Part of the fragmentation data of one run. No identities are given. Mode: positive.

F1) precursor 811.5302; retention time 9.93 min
197.129; 61,
240.196; 54,
245.129; 46,
279.172; 45,
360.187; 48,
376.223; 88,
473.276; 999,
474.279; 289,
572.345; 144,
573.349; 51

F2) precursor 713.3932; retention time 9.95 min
140.106; 93,
296.162; 93,
360.190; 120,
473.277; 141,
708.413; 125,
708.918; 999,
709.418; 841,
709.921; 203,
710.421; 105,
713.398; 456

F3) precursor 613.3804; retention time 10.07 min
241.155; 999,
318.240; 194,
354.238; 634,
355.241; 153,
493.307; 172,
531.850; 177,
542.841; 179,
602.389; 230,
602.891; 192,
613.380; 218

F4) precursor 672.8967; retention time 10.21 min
168.102; 35,
239.138; 81,
338.206; 51,
389.135; 92,
451.290; 29,
662.408; 30,
669.888; 123,
670.390; 72,
670.892; 28,
672.899; 999

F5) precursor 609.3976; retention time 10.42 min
241.155; 189,
255.170; 999,
256.173; 156,
286.176; 173,
368.254; 629,
369.256; 129,
482.317; 142,
538.858; 190,
539.359; 136,
609.396; 130

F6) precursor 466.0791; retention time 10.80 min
109.098; 290,
123.116; 479,
133.084; 298,
144.136; 999,
151.083; 277,
185.074; 340,
208.001; 273,
393.833; 264,
433.099; 315,
466.075; 831

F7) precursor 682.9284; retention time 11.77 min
182.153; 295,
210.149; 642,
281.185; 999,
282.188; 192,
352.260; 310,
380.255; 915,
493.339; 316,
671.942; 269,
672.443; 279,
682.927; 265

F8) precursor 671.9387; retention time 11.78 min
182.154; 189,
210.148; 537,
211.152; 104,
281.186; 999,
282.189; 128,
352.259; 313,
380.254; 770,
381.257; 168,
493.339; 245,
671.938; 373

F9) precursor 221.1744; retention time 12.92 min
95.084; 477,
96.935; 999,
104.970; 331,
109.099; 486,
114.948; 849,
137.963; 904,
141.934; 572,
155.972; 618,
178.131; 481,
218.157; 359

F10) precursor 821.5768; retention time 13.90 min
98.069; 61,
112.085; 333,
119.084; 516,
141.112; 999,
142.115; 51,
679.457; 52,
681.472; 141,
682.474; 57,
722.501; 135,
723.501; 64

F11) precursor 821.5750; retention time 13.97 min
98.069; 51,
112.085; 300,
119.084; 574,
120.087; 37,
141.112; 999,
142.115; 61,
681.471; 151,
682.475; 68,
722.499; 141,
723.501; 61

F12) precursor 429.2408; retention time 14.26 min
95.084; 57,
109.098; 42,
133.084; 40,
141.111; 39,
158.964; 816,
184.890; 55,
226.951; 999,
227.954; 44,
311.292; 55,
427.305; 41

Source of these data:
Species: Xenorhabdus
Mass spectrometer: impact
Preparation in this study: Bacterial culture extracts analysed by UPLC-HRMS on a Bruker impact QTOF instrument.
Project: Xenorhabdus Photorhabdus GoetheUni
